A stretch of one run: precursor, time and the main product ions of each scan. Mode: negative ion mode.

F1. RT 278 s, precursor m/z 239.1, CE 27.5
82.9|3.24;111.0|2.22;113.0|1.62;128.9|71.44;137.0|2.36;155.0|4.51;177.0|1.81;195.2|11.93;221.1|100.00;222.3|2.62;223.1|5.05

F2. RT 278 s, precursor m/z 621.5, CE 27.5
305.1|2.94;487.4|2.56;488.5|1.08;535.4|100.00;536.4|24.33;559.5|64.50;560.4|17.52;576.3|2.08;577.3|4.52;603.4|44.26;604.5|12.83

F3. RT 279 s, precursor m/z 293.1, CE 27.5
221.2|37.62;236.1|100.00

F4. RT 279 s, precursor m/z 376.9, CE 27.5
293.2|3.77;315.0|100.00;358.3|2.20;359.0|6.06

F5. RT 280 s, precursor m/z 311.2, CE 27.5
249.2|100.00;250.3|7.26;267.2|1.02;293.2|27.88;294.2|3.55

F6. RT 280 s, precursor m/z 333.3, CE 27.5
203.2|3.09;205.1|8.52;217.1|3.20;219.2|1.83;231.1|2.53;259.1|3.92;276.1|3.66;283.2|4.37;285.1|52.69;286.3|14.25;287.2|100.00;288.2|17.98;314.4|2.33;315.2|4.83

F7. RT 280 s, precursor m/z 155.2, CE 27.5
82.9|1.21;110.4|1.65;111.1|8.26;112.2|1.97;113.0|2.97;122.2|0.83;124.4|1.41;125.0|1.94;127.0|16.78;136.0|1.11;137.0|11.27;140.9|1.29;146.2|3.44;155.1|100.00

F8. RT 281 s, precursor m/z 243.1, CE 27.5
125.1|100.00;169.0|21.70;187.1|1.49

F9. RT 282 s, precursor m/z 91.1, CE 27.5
58.9|3.28;70.9|7.70;89.1|3.63;90.9|100.00

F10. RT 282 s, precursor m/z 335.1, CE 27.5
271.2|4.76;273.2|100.00;274.2|12.98;286.1|1.34;288.2|1.90;290.2|1.24;291.2|20.64;292.3|3.72;294.9|17.21;299.2|4.56;317.1|72.02;318.3|14.20

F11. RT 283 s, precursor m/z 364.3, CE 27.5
219.2|1.92;246.2|96.58;247.2|11.55;264.1|3.31;290.1|7.93;291.2|2.60;304.0|1.30;318.9|7.16;320.2|100.00;321.2|13.76;345.3|1.98;346.1|1.45;347.2|1.04

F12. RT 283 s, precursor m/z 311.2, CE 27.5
169.0|1.23;171.1|1.63;189.0|1.19;205.0|1.30;244.0|1.07;249.2|100.00;250.3|16.30;266.3|1.18;267.2|3.26;268.1|4.96;292.2|3.98;293.3|48.05;294.3|9.87

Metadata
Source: Rattus norvegicus
Acquired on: Thermo Q Exactive Orbitrap
Sample: method: negative mode, reversed phase C18-PFP; material: brain tissue; chromatography: Reversed phase; ACE Excel 2 C18-PFP (100 x 2.1mm, 2um)
Data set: Cocaine administration and withdrawal
Repository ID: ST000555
